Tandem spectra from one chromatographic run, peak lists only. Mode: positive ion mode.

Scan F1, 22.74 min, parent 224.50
mz:
67.0542, 81.0701, 93.0701, 95.0861, 119.0859, 121.1014, 133.1014, 189.1646, 205.1593, 207.1744
I(rel):
50, 66, 40, 63, 40, 41, 52, 100, 40, 92

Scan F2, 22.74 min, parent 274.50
mz:
57.0689, 67.0532, 69.0689, 81.0688, 95.0838, 121.1005, 149.0223, 245.2253, 263.2357, 270.2775
I(rel):
19, 26, 20, 36, 36, 20, 100, 37, 45, 27

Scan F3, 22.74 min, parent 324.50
mz:
57.0689, 81.0685, 95.0839, 245.2277, 263.2369, 264.2410, 281.2472, 282.2498, 299.2566, 312.3631
I(rel):
16, 21, 27, 27, 51, 21, 100, 53, 19, 17

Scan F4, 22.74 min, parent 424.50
mz:
377.3412, 389.3407, 403.3575, 405.3707, 407.3457, 413.3435, 415.3539, 416.3574, 417.3609, 419.3525
I(rel):
28, 32, 46, 42, 30, 42, 100, 27, 22, 29

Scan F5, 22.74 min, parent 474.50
mz:
397.3443, 415.3546, 416.3600, 431.3593, 433.3651, 434.3704, 451.3757, 459.3805, 469.3866, 470.3921
I(rel):
18, 100, 39, 18, 83, 45, 20, 18, 39, 20

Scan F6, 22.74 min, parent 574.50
mz:
207.1745, 279.2319, 281.2463, 299.2591, 317.2695, 521.4212, 557.4557, 558.4607, 559.4678, 563.4296
I(rel):
30, 51, 100, 38, 44, 35, 81, 40, 33, 66

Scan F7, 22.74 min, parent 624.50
mz:
279.2325, 575.4665, 591.4614, 593.4758, 603.4093, 605.4219, 607.4377, 609.4661, 613.4269, 615.4509
I(rel):
67, 67, 56, 51, 50, 99, 68, 54, 100, 64

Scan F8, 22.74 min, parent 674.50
mz:
495.2670, 551.3279, 607.3905, 608.3955, 651.4617, 652.4693, 653.4708, 663.4572, 664.4612, 665.4549
I(rel):
26, 28, 37, 20, 38, 20, 18, 100, 53, 24

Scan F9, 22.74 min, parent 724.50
mz:
184.0736, 663.4519, 664.4595, 701.4044, 709.5112, 714.5386, 715.5390, 719.4940, 721.5056, 722.5256
I(rel):
58, 100, 47, 85, 47, 62, 48, 54, 52, 46

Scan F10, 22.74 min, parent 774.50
mz:
184.0726, 185.0761, 309.2756, 758.5685, 759.5738, 760.5814, 761.5846, 762.5790, 763.5193, 766.5706
I(rel):
44, 3, 5, 100, 50, 27, 11, 5, 7, 6

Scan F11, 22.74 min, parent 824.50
mz:
184.0712, 355.0692, 371.0994, 802.5953, 806.5679, 807.5594, 808.5693, 809.5826, 810.5916, 811.5933
I(rel):
58, 79, 54, 35, 90, 74, 87, 49, 100, 61

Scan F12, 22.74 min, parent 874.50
mz:
355.0714, 356.0739, 357.0697, 371.1038, 372.1052, 851.2538, 852.2560, 853.2470, 868.6000, 869.5983
I(rel):
41, 33, 30, 44, 38, 100, 99, 47, 74, 46

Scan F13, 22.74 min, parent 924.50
mz:
309.2825, 901.5372, 902.5744, 903.5890, 909.5946, 912.6209, 913.6255, 914.6483, 916.6464, 918.6436
I(rel):
19, 15, 16, 12, 23, 100, 52, 18, 25, 13

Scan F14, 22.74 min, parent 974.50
mz:
309.2812, 909.5733, 956.1708, 956.6506, 957.6453, 958.6684, 960.6909, 961.6564, 961.7224, 962.7234
I(rel):
26, 14, 20, 79, 56, 38, 100, 29, 32, 34

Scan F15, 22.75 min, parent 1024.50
mz:
309.2792, 1000.6967, 1001.6819, 1004.7164, 1005.6930, 1005.7228, 1006.7481, 1013.6025, 1021.6801, 1022.6688
I(rel):
16, 16, 12, 100, 26, 23, 18, 12, 9, 21

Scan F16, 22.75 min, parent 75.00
mz:
51.0223, 53.0006, 53.0383, 55.0530, 57.0339, 59.0502, 60.0434, 65.0365, 69.0437, 70.0640
I(rel):
12, 14, 12, 19, 16, 89, 100, 10, 33, 18

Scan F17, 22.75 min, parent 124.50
mz:
59.0483, 65.0378, 73.0638, 77.0375, 93.0581, 106.0642, 107.0730, 109.0090, 109.0742, 122.0933
I(rel):
100, 96, 86, 88, 70, 58, 74, 98, 64, 97

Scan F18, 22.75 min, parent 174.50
mz:
55.0549, 69.0702, 79.0551, 81.0703, 93.0698, 107.0852, 135.1171, 153.1290, 158.1545, 163.1471
I(rel):
39, 56, 22, 25, 29, 27, 62, 55, 100, 24

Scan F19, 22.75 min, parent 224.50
mz:
81.0695, 93.0698, 95.0856, 121.1015, 133.1022, 135.1176, 149.0238, 163.1481, 189.1655, 207.1756
I(rel):
61, 39, 50, 44, 51, 37, 56, 49, 100, 91

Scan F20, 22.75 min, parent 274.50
mz:
57.0702, 67.0544, 69.0701, 81.0697, 95.0859, 123.1160, 149.0228, 245.2252, 263.2361, 270.2784
I(rel):
17, 24, 19, 34, 32, 18, 100, 32, 42, 27

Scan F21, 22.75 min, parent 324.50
mz:
81.0686, 95.0832, 155.1397, 245.2237, 263.2363, 264.2354, 281.2449, 282.2484, 299.2551, 312.3566
I(rel):
24, 23, 20, 34, 34, 26, 100, 55, 19, 24

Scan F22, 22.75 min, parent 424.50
mz:
377.3412, 389.3390, 403.3558, 405.3655, 407.3453, 413.3412, 415.3546, 416.3594, 417.3528, 419.3577
I(rel):
26, 38, 48, 52, 35, 50, 100, 29, 28, 29

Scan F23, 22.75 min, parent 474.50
mz:
397.3450, 415.3542, 416.3599, 431.3534, 433.3658, 434.3712, 451.3757, 459.3806, 469.3872, 470.3920
I(rel):
18, 100, 47, 15, 77, 44, 18, 15, 38, 20

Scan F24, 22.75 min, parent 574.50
mz:
279.2303, 281.2459, 317.2673, 339.2499, 557.4520, 558.4586, 559.4655, 561.4797, 563.4263, 564.4316
I(rel):
40, 63, 32, 27, 100, 44, 48, 43, 76, 34

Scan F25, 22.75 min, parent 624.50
mz:
279.2333, 575.4655, 591.4628, 603.4070, 605.4227, 607.4457, 609.4719, 613.4314, 614.4386, 615.4592
I(rel):
49, 58, 48, 54, 100, 72, 54, 96, 47, 59

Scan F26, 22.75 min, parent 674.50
mz:
495.2695, 551.3297, 607.3940, 608.3976, 651.4653, 652.4656, 653.4750, 663.4555, 664.4595, 665.4612
I(rel):
24, 28, 38, 17, 28, 13, 18, 100, 54, 21

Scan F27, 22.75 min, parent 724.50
mz:
184.0736, 309.2807, 663.4542, 664.4638, 701.4059, 702.4179, 714.5358, 715.5342, 717.5105, 719.4955
I(rel):
39, 37, 100, 62, 81, 38, 65, 55, 33, 46

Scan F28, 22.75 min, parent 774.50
mz:
184.0717, 309.2760, 758.5661, 759.5712, 760.5777, 761.5799, 762.5856, 763.5144, 766.5645, 767.5591
I(rel):
40, 6, 100, 55, 30, 16, 3, 5, 6, 3

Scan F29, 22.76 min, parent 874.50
mz:
355.0688, 356.0695, 371.0976, 445.1193, 851.2529, 852.2469, 853.2468, 854.2432, 868.5907, 869.5961
I(rel):
42, 29, 44, 27, 100, 90, 58, 36, 55, 27

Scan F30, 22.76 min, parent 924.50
mz:
309.2754, 901.5110, 909.5755, 911.6265, 912.6276, 913.6172, 914.6272, 916.6504, 917.6486, 918.6611
I(rel):
30, 20, 20, 23, 100, 50, 34, 44, 40, 25

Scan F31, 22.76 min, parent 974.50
mz:
309.2802, 956.2136, 956.6630, 956.7173, 957.6486, 960.6781, 961.6887, 962.7021, 963.5875, 964.6530
I(rel):
15, 16, 26, 12, 42, 100, 50, 37, 15, 16

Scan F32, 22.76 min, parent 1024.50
mz:
309.2849, 310.3029, 1000.6652, 1001.6908, 1004.7020, 1005.7349, 1013.7006, 1017.6136, 1020.7631, 1021.6169
I(rel):
19, 22, 54, 26, 100, 98, 30, 39, 17, 17

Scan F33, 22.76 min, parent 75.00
mz:
51.0236, 53.0028, 53.0394, 55.0543, 59.0497, 60.0450, 61.0303, 65.0395, 67.0532, 69.0452
I(rel):
18, 23, 20, 16, 83, 100, 26, 16, 11, 41

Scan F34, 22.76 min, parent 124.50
mz:
59.0487, 65.0391, 77.0393, 91.0541, 93.0581, 106.0657, 107.0739, 109.0106, 109.0776, 122.0950
I(rel):
66, 100, 64, 48, 53, 47, 45, 61, 44, 61

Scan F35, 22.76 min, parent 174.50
mz:
55.0543, 69.0706, 81.0702, 93.0703, 107.0859, 135.1176, 149.0253, 153.1286, 158.1549, 163.1485
I(rel):
36, 50, 23, 21, 24, 46, 24, 40, 100, 24

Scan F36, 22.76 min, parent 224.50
mz:
67.0538, 81.0692, 93.0689, 95.0844, 119.0847, 121.1003, 133.1011, 163.1482, 189.1641, 207.1746
I(rel):
51, 66, 42, 66, 43, 45, 56, 44, 95, 100

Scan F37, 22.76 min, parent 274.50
mz:
57.0704, 67.0551, 69.0701, 81.0705, 95.0861, 133.1007, 149.0229, 245.2253, 263.2357, 270.2786
I(rel):
16, 20, 16, 28, 25, 18, 100, 33, 41, 28

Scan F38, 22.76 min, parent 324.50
mz:
69.0691, 81.0682, 95.0844, 133.1002, 245.2277, 263.2371, 281.2484, 282.2519, 299.2601, 312.3606
I(rel):
18, 20, 21, 20, 31, 42, 100, 45, 24, 18

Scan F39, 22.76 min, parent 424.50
mz:
389.3452, 401.3436, 403.3596, 405.3728, 407.3525, 413.3448, 415.3590, 416.3643, 417.3451, 419.3553
I(rel):
32, 22, 50, 50, 31, 40, 100, 28, 25, 28

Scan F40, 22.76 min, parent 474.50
mz:
397.3505, 415.3597, 416.3644, 433.3698, 434.3752, 451.3792, 459.3853, 467.3790, 469.3922, 470.3954
I(rel):
17, 100, 39, 80, 49, 19, 15, 16, 38, 20

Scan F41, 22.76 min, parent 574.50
mz:
279.2308, 281.2451, 317.2670, 551.3687, 557.4528, 558.4589, 559.4672, 561.4830, 563.4263, 564.4301
I(rel):
35, 44, 30, 22, 100, 43, 50, 38, 77, 33

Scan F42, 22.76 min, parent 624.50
mz:
279.2340, 575.4691, 593.4785, 605.4253, 606.4269, 607.4409, 609.4702, 613.4360, 615.4545, 617.4772
I(rel):
47, 64, 51, 100, 42, 73, 59, 79, 60, 46

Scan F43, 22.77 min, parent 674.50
mz:
495.2661, 551.3279, 607.3915, 608.3949, 651.4604, 652.4560, 653.4653, 663.4533, 664.4589, 665.4538
I(rel):
30, 30, 43, 19, 32, 23, 19, 100, 56, 22

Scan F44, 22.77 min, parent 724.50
mz:
309.2776, 663.4556, 664.4512, 701.4071, 702.4177, 705.4766, 709.4957, 714.5371, 715.5305, 719.4904
I(rel):
48, 100, 47, 89, 61, 44, 50, 77, 62, 69

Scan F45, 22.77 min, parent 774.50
mz:
184.0721, 309.2783, 737.4326, 758.5705, 759.2253, 759.5722, 760.5766, 761.5798, 763.5260, 766.5680
I(rel):
39, 4, 4, 100, 4, 45, 26, 11, 4, 4

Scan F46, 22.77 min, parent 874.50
mz:
355.0713, 356.0688, 371.1010, 372.1029, 851.2565, 852.2557, 853.2499, 854.2505, 868.5909, 869.6106
I(rel):
34, 20, 40, 23, 100, 83, 42, 23, 50, 28

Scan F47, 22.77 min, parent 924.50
mz:
309.2805, 901.5276, 902.5377, 903.5175, 909.6028, 912.6282, 913.6223, 916.6565, 917.6530, 922.0119
I(rel):
17, 29, 21, 22, 34, 62, 44, 100, 40, 17

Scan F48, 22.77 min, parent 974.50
mz:
940.6741, 951.1266, 956.6601, 957.7067, 958.6704, 960.6783, 961.6964, 962.7202, 965.6299, 972.6378
I(rel):
15, 15, 48, 23, 44, 100, 43, 44, 25, 25

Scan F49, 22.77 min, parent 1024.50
mz:
309.2732, 1001.6578, 1004.7155, 1005.6853, 1005.7379, 1006.3491, 1006.7120, 1007.6999, 1012.6622, 1021.6094
I(rel):
19, 15, 100, 33, 19, 15, 19, 15, 23, 31

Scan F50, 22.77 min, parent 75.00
mz:
51.0232, 53.0028, 53.0390, 55.0546, 59.0510, 60.0449, 61.0389, 65.0386, 69.0438, 70.0636
I(rel):
18, 34, 24, 18, 100, 98, 22, 14, 26, 12

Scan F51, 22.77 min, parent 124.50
mz:
59.0495, 65.0389, 73.0652, 77.0394, 91.0542, 93.0583, 107.0715, 108.0800, 109.0115, 122.0968
I(rel):
87, 100, 54, 87, 61, 84, 71, 70, 95, 92

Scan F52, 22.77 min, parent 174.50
mz:
55.0551, 69.0708, 93.0686, 95.0857, 107.0851, 135.1168, 149.0240, 153.1286, 158.1553, 163.1474
I(rel):
26, 38, 24, 20, 19, 49, 24, 36, 100, 39

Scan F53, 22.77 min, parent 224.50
mz:
55.0537, 67.0536, 81.0694, 93.0686, 95.0850, 133.1011, 163.1468, 189.1636, 205.1575, 207.1748
I(rel):
40, 44, 60, 37, 49, 44, 43, 100, 43, 88

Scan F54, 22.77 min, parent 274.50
mz:
57.0705, 67.0550, 69.0703, 81.0706, 95.0864, 109.1020, 149.0240, 245.2290, 263.2390, 270.2811
I(rel):
21, 27, 23, 40, 39, 21, 100, 34, 40, 27

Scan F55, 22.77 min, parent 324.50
mz:
57.0693, 81.0697, 95.0844, 121.0997, 133.1013, 245.2284, 263.2387, 281.2489, 282.2513, 312.3607
I(rel):
18, 21, 25, 16, 19, 28, 50, 100, 42, 18

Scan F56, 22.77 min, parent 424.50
mz:
377.3427, 389.3404, 403.3567, 405.3695, 406.3727, 407.3467, 413.3407, 415.3572, 417.3549, 419.3529
I(rel):
32, 42, 46, 56, 25, 36, 40, 100, 27, 35

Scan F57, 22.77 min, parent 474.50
mz:
391.3588, 397.3496, 415.3591, 416.3642, 433.3688, 434.3741, 451.3782, 467.3786, 469.3892, 470.3940
I(rel):
16, 17, 100, 40, 87, 83, 21, 17, 41, 21

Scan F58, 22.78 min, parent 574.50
mz:
279.2326, 281.2477, 317.2683, 551.3715, 557.4557, 558.4589, 559.4686, 561.4832, 563.4300, 564.4347
I(rel):
38, 45, 30, 27, 100, 47, 58, 46, 77, 30

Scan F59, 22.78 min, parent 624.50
mz:
575.4703, 603.4027, 605.4207, 606.4266, 607.4415, 609.4696, 613.4306, 614.4306, 615.4575, 617.4758
I(rel):
39, 42, 100, 41, 67, 41, 69, 38, 58, 44

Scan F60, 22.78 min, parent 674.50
mz:
495.2626, 551.3275, 607.3878, 608.3937, 651.4582, 652.4501, 653.4667, 663.4529, 664.4573, 665.4576
I(rel):
30, 35, 41, 19, 34, 14, 20, 100, 65, 29

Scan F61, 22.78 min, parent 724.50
mz:
283.2595, 309.2787, 663.4478, 664.4580, 701.4033, 702.4244, 714.5363, 715.5221, 719.5138, 722.5200
I(rel):
30, 33, 100, 35, 95, 37, 65, 32, 45, 34

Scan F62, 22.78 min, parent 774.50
mz:
184.0741, 309.2794, 753.5099, 755.5347, 758.5710, 759.5722, 760.5799, 761.5846, 763.5280, 766.5801
I(rel):
45, 5, 5, 5, 100, 53, 34, 11, 5, 4

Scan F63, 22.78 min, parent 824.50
mz:
184.0739, 355.0708, 371.1028, 445.1191, 802.5886, 806.5614, 807.5717, 808.5803, 809.5889, 810.6025
I(rel):
72, 100, 86, 57, 53, 75, 86, 96, 67, 55

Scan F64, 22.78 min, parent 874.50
mz:
355.0725, 356.0696, 371.1056, 445.1229, 446.1216, 851.2519, 852.2548, 853.2514, 854.2469, 868.6043
I(rel):
32, 25, 34, 23, 25, 100, 87, 55, 25, 44

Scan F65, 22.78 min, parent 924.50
mz:
309.2735, 902.5107, 909.6124, 910.5868, 912.6168, 913.6209, 914.6125, 916.6510, 917.6560, 921.9890
I(rel):
28, 26, 24, 20, 76, 44, 17, 100, 70, 31

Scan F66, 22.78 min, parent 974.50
mz:
309.2800, 310.2802, 956.6516, 958.6420, 960.6787, 961.6342, 961.6998, 962.6776, 963.6813, 971.3113
I(rel):
10, 8, 33, 9, 100, 9, 39, 28, 11, 9

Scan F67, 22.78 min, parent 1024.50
mz:
283.2536, 309.2843, 1000.6923, 1001.7029, 1004.6961, 1005.7060, 1006.7114, 1007.6339, 1010.6621, 1022.7841
I(rel):
5, 18, 38, 16, 100, 36, 30, 9, 6, 6

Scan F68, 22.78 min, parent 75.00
mz:
51.0234, 53.0035, 53.0395, 55.0536, 59.0499, 60.0449, 61.0360, 65.0388, 67.0552, 69.0448
I(rel):
14, 16, 27, 18, 91, 100, 22, 22, 14, 41

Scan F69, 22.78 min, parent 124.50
mz:
59.0487, 65.0367, 73.0638, 77.0370, 79.0533, 91.0533, 93.0540, 107.0711, 109.0095, 122.0956
I(rel):
88, 100, 54, 100, 69, 72, 66, 55, 91, 73

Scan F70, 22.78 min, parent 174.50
mz:
55.0539, 69.0692, 79.0535, 93.0677, 107.0846, 135.1152, 149.0229, 153.1253, 158.1530, 163.1457
I(rel):
30, 35, 19, 21, 19, 40, 25, 31, 100, 33

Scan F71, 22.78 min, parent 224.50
mz:
55.0539, 67.0539, 81.0690, 95.0841, 133.1001, 149.0228, 163.1464, 189.1638, 205.1585, 207.1736
I(rel):
44, 58, 71, 75, 53, 58, 59, 96, 52, 100

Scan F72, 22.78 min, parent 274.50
mz:
57.0702, 67.0549, 69.0704, 81.0701, 95.0861, 121.1019, 149.0240, 245.2278, 263.2368, 270.2816
I(rel):
14, 18, 15, 28, 29, 15, 100, 28, 36, 28

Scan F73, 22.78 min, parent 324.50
mz:
81.0697, 95.0864, 133.1008, 245.2279, 263.2385, 264.2451, 281.2510, 282.2535, 299.2591, 321.2722
I(rel):
25, 21, 25, 36, 45, 20, 100, 43, 32, 21

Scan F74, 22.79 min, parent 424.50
mz:
389.3422, 401.3412, 403.3570, 405.3697, 407.3515, 413.3425, 415.3568, 416.3622, 417.3593, 419.3517
I(rel):
39, 22, 44, 54, 32, 41, 100, 27, 24, 29

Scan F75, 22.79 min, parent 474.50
mz:
391.3565, 397.3440, 415.3554, 416.3615, 433.3661, 434.3707, 451.3766, 467.3735, 469.3866, 470.3933
I(rel):
16, 17, 100, 69, 83, 45, 20, 16, 38, 21

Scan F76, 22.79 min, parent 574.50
mz:
279.2324, 281.2488, 317.2705, 551.3749, 557.4559, 558.4629, 559.4705, 561.4875, 563.4305, 564.4344
I(rel):
44, 82, 44, 33, 100, 47, 59, 40, 81, 33

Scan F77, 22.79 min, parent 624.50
mz:
279.2343, 575.4670, 593.4791, 605.4230, 606.4255, 607.4421, 609.4731, 613.4288, 615.4577, 617.4716
I(rel):
50, 73, 59, 100, 52, 67, 57, 73, 67, 48

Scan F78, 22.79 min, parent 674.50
mz:
495.2662, 551.3298, 607.3924, 608.3958, 651.4576, 652.4606, 653.4650, 663.4537, 664.4613, 665.4554
I(rel):
24, 27, 36, 18, 28, 14, 20, 100, 46, 18

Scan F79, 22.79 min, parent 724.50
mz:
309.2733, 607.3870, 663.4434, 664.4564, 701.4064, 705.4894, 713.4329, 714.5334, 715.5233, 719.4943
I(rel):
34, 40, 100, 35, 76, 30, 32, 51, 41, 45

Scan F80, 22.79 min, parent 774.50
mz:
184.0734, 185.0784, 309.2791, 757.4619, 758.5703, 759.5702, 760.5779, 761.5840, 763.5235, 766.5596
I(rel):
43, 4, 6, 4, 100, 46, 30, 18, 5, 5

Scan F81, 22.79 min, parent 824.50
mz:
184.0720, 355.0677, 371.0974, 429.0843, 445.1205, 806.5538, 807.5576, 808.5779, 809.5778, 810.5995
I(rel):
49, 100, 99, 50, 51, 94, 72, 97, 53, 74

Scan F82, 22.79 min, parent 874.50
mz:
355.0689, 356.0718, 371.1003, 372.0973, 373.0907, 851.2537, 852.2424, 853.2549, 854.2386, 868.5849
I(rel):
54, 25, 34, 31, 26, 81, 100, 33, 31, 34

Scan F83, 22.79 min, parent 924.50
mz:
309.2777, 901.5507, 909.5856, 910.6100, 912.6367, 913.6186, 914.6146, 916.6428, 917.6454, 919.6565
I(rel):
19, 18, 18, 15, 28, 20, 10, 100, 53, 12

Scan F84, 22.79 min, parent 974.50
mz:
309.2777, 956.1370, 956.6823, 957.6600, 960.6882, 961.6212, 961.6888, 962.6776, 969.6571, 970.3105
I(rel):
17, 18, 38, 22, 100, 19, 42, 32, 13, 13

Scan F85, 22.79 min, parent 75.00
mz:
51.0234, 53.0031, 53.0386, 59.0494, 60.0447, 61.0363, 65.0401, 69.0443, 70.0640, 72.0805
I(rel):
16, 8, 13, 100, 65, 17, 10, 20, 9, 11

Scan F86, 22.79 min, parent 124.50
mz:
59.0482, 65.0371, 73.0640, 77.0367, 91.0520, 93.0575, 106.0629, 107.0712, 109.0085, 122.0953
I(rel):
100, 69, 52, 59, 44, 61, 58, 42, 83, 81

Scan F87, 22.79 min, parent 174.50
mz:
55.0532, 57.0693, 69.0691, 93.0666, 135.1141, 149.0230, 153.1261, 158.0962, 158.1526, 163.1449
I(rel):
21, 14, 25, 18, 39, 18, 26, 13, 100, 27

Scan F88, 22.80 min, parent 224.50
mz:
67.0549, 81.0702, 93.0705, 95.0861, 119.0871, 133.1015, 163.1492, 189.1646, 205.1605, 207.1757
I(rel):
62, 75, 51, 73, 44, 48, 48, 96, 50, 100

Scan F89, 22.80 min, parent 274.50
mz:
57.0703, 67.0550, 69.0708, 81.0702, 83.0860, 95.0857, 149.0231, 245.2267, 263.2373, 270.2774
I(rel):
17, 23, 16, 34, 16, 32, 100, 30, 42, 25

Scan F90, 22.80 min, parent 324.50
mz:
133.1004, 135.1158, 245.2249, 263.2377, 264.2431, 281.2501, 282.2520, 299.2610, 312.3604, 313.2765
I(rel):
18, 17, 28, 42, 16, 100, 46, 20, 16, 17

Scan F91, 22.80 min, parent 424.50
mz:
377.3439, 389.3449, 403.3570, 405.3751, 407.3494, 413.3446, 415.3580, 416.3607, 417.3517, 419.3467
I(rel):
26, 44, 53, 66, 41, 34, 100, 28, 29, 36

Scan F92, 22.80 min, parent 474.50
mz:
391.3588, 397.3480, 415.3583, 416.3635, 433.3676, 434.3734, 451.3791, 467.3752, 469.3895, 470.3950
I(rel):
19, 16, 100, 41, 94, 48, 22, 16, 46, 24

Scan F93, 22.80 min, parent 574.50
mz:
279.2324, 281.2486, 339.2516, 551.3743, 557.4561, 558.4629, 559.4720, 561.4853, 563.4275, 564.4326
I(rel):
32, 41, 24, 36, 100, 46, 62, 38, 78, 36

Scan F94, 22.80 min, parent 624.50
mz:
575.4615, 591.4536, 593.4743, 605.4198, 606.4194, 607.4366, 609.4567, 613.4247, 615.4539, 617.4684
I(rel):
72, 50, 57, 100, 53, 59, 57, 70, 74, 47

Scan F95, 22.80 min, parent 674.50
mz:
495.2634, 551.3245, 607.3859, 608.3868, 651.4561, 652.4570, 653.4578, 663.4495, 664.4527, 665.4523
I(rel):
30, 26, 37, 19, 26, 16, 15, 100, 53, 19

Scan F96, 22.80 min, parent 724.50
mz:
184.0724, 309.2792, 663.4566, 664.4579, 701.4123, 702.4132, 707.4760, 713.4295, 714.5333, 719.4955
I(rel):
28, 29, 100, 31, 73, 43, 25, 29, 45, 32

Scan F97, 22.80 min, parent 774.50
mz:
184.0743, 309.2786, 757.4638, 758.5735, 759.2170, 759.5748, 760.5850, 761.5914, 764.5068, 766.5806
I(rel):
45, 6, 5, 100, 5, 47, 31, 8, 5, 4

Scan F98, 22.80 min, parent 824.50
mz:
184.0718, 355.0701, 371.1032, 445.1127, 801.4762, 806.5660, 807.5555, 808.5721, 810.5953, 815.2209
I(rel):
58, 82, 74, 38, 38, 54, 63, 63, 100, 42

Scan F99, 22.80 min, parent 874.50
mz:
355.0648, 356.0674, 371.0974, 372.0990, 851.2575, 852.2471, 853.2421, 854.2465, 868.5964, 872.6230
I(rel):
50, 28, 43, 32, 73, 100, 51, 28, 34, 41

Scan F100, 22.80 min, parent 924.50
mz:
309.2753, 909.5667, 910.5720, 911.5656, 912.6311, 913.6241, 914.6546, 916.6567, 917.6621, 918.6664
I(rel):
18, 15, 13, 15, 43, 12, 24, 100, 44, 21

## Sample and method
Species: Homo sapiens
Acquired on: TripleTOF 5600+
Study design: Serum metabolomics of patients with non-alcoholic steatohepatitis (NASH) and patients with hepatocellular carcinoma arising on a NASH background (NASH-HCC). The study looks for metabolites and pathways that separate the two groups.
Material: serum
Method: SWATH positive mode
Clinical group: NASH without carcinoma
Title: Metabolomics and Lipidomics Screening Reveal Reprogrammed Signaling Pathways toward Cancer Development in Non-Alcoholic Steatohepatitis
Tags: NASH, HCC, Cancer, Metabolomics
Repository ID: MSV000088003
